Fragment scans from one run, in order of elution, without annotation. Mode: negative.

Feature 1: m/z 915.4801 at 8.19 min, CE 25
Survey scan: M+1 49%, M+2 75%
241.0124;20
241.7377;10
255.2332;27
303.2337;16
391.2299;14
400.2500;13
402.2534;11
553.2797;10
685.1880;10
857.5181;100

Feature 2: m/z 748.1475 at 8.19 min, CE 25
225.1866;5
227.2020;66
253.2180;100
255.2337;3
452.2799;4
688.4951;44

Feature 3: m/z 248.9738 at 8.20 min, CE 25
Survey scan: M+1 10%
112.9849;15
132.9692;1
180.9130;1
248.9740;100

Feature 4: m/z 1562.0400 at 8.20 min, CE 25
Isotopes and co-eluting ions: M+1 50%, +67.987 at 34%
78.9582;12
152.9960;14
223.0023;14
241.0122;35
255.2332;26
256.2357;9
303.2343;25
391.2270;14
857.5240;88
858.5234;100

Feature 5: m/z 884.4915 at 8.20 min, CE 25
112.9848;41
152.9956;36
223.0017;23
241.0125;100
281.2496;75
282.2527;44
303.2342;67
304.2374;53
417.2426;29
418.2456;23

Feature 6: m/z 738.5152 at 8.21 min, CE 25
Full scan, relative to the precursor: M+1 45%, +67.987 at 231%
168.0428;5
227.2021;59
253.2179;19
259.2437;8
277.2166;3
303.2340;100
452.2798;8
688.4952;6
738.5102;14

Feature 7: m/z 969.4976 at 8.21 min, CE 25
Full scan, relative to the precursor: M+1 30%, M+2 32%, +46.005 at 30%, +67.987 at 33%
94.0077;11
154.0695;9
160.1891;10
239.2317;10
241.0126;21
253.2185;12
281.2498;18
833.5218;100
862.3611;11

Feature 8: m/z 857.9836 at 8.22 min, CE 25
78.9583;17
152.9956;34
223.0024;22
241.0125;97
255.2338;100
297.0386;15
303.2342;97
304.2375;16
391.2269;42
553.2805;29

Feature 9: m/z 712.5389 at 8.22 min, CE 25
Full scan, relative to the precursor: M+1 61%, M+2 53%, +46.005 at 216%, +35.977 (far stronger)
89.0236;83
101.0238;41
113.0234;30
119.0346;44
249.1868;69
255.2337;100
532.4729;73
550.4863;31
641.4485;12
712.5463;61

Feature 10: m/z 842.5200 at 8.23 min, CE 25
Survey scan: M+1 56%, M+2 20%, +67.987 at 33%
112.9849;100

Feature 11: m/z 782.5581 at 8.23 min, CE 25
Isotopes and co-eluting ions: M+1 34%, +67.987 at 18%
227.2027;4
253.2178;4
255.2338;100
484.3068;3
722.5392;42

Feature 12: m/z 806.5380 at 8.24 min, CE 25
78.9582;17
102.9562;13
152.9954;43
255.2336;100
255.2623;8
327.2344;30
391.2258;48
409.2381;19
719.4691;36
746.5186;9

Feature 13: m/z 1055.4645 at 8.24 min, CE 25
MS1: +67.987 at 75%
301.8980;62
324.9655;52
417.0151;100
459.2162;41
711.1631;47

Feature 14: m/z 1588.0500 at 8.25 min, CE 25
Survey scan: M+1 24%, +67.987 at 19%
112.9851;15
241.0121;52
281.2499;32
303.2327;47
304.2383;15
417.2452;17
857.5246;53
858.5292;52
883.5319;79
884.5431;100

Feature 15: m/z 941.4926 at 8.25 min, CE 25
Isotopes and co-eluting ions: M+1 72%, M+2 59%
164.1971;14
241.0116;23
281.2503;27
417.0177;23
417.2439;16
603.0523;13
620.7377;14
857.5139;15
862.2925;15
883.5376;100

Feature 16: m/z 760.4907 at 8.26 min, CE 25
253.2180;100
267.2338;21
268.2378;17
279.2323;13
281.2494;32
282.2520;18
283.2440;14
301.2177;14
327.2343;50
700.4926;9

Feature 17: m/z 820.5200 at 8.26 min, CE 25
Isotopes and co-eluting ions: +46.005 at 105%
152.9956;42
253.2172;37
254.8397;26
255.2337;100
281.2496;52
301.9500;40
391.2282;56
719.4777;23
777.5711;24
820.5306;34

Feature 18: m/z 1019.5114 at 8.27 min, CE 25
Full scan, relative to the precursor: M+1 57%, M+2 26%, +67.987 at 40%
107.0475;4
152.9951;11
241.0126;28
281.2485;22
303.2345;23
417.2403;11
579.2982;12
883.5385;100

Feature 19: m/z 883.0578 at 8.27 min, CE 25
78.9582;12
152.9954;33
223.0014;18
241.0125;95
281.2496;93
297.0388;15
303.2341;100
417.2423;44
579.2958;34
597.3052;10

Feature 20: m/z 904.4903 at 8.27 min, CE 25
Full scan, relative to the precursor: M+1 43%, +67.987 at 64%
89.0236;13
108.0290;5
133.1268;5
146.9609;29
174.9558;100
301.9563;8
827.9781;6
858.5953;15

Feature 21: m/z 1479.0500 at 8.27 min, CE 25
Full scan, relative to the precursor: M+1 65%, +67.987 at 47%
98.0513;9
227.2026;39
253.2184;100
254.2223;32
398.1882;10
688.4982;26
689.4998;19
714.5062;22
715.5154;22
996.2659;11

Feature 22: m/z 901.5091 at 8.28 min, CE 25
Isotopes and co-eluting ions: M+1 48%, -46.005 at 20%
102.9399;7
112.9856;8
212.1797;8
241.0115;14
253.2182;20
281.2496;26
327.2374;9
613.1918;8
833.5249;100

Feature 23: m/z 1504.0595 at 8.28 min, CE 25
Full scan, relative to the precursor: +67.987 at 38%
83.9008;4
115.2115;5
131.0140;5
253.2182;100
268.2450;4
301.9492;8
304.2012;5
714.5098;53
752.8983;5
1081.5095;5

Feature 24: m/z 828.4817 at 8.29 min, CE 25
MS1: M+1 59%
253.2183;83
327.2357;100
481.4009;27
760.4964;52

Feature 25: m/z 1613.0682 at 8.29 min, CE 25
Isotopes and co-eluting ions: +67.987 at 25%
78.9582;5
152.9954;5
223.0021;3
241.0124;19
281.2498;23
303.2339;19
417.2421;8
579.2984;7
883.5379;100
884.5438;4

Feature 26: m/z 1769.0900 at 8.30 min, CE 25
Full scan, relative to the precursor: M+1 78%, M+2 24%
78.9582;11
152.9956;13
241.0124;43
281.2498;39
303.2343;32
304.2369;12
417.2415;12
579.2948;11
883.5383;100
884.5407;99

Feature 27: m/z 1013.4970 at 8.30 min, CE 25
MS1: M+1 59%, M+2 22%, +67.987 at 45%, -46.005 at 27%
236.9489;16
324.9660;8
342.9752;8
371.0062;11
399.0021;32
417.0130;100
635.2532;10
657.2397;8
681.2608;20
703.2432;13

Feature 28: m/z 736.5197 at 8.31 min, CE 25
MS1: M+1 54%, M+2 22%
168.0427;3
213.1861;6
227.2020;65
241.2178;100
255.2328;14
277.2191;7
279.2346;4
301.9032;5
452.2787;7
676.4943;41

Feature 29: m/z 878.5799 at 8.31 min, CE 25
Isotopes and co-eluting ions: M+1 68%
146.9612;14
174.9558;49
197.1200;8
199.1343;18
215.1296;8
229.1469;10
281.2497;100
314.9990;7
564.7697;7
569.0428;8

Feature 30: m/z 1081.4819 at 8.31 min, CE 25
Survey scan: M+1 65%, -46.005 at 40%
201.2243;20
284.1825;24
324.9655;63
392.9545;56
399.0058;39
417.0112;100
681.2521;26

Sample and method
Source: Homo sapiens
MS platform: ABI Sciex 6600 TripleTOF
Study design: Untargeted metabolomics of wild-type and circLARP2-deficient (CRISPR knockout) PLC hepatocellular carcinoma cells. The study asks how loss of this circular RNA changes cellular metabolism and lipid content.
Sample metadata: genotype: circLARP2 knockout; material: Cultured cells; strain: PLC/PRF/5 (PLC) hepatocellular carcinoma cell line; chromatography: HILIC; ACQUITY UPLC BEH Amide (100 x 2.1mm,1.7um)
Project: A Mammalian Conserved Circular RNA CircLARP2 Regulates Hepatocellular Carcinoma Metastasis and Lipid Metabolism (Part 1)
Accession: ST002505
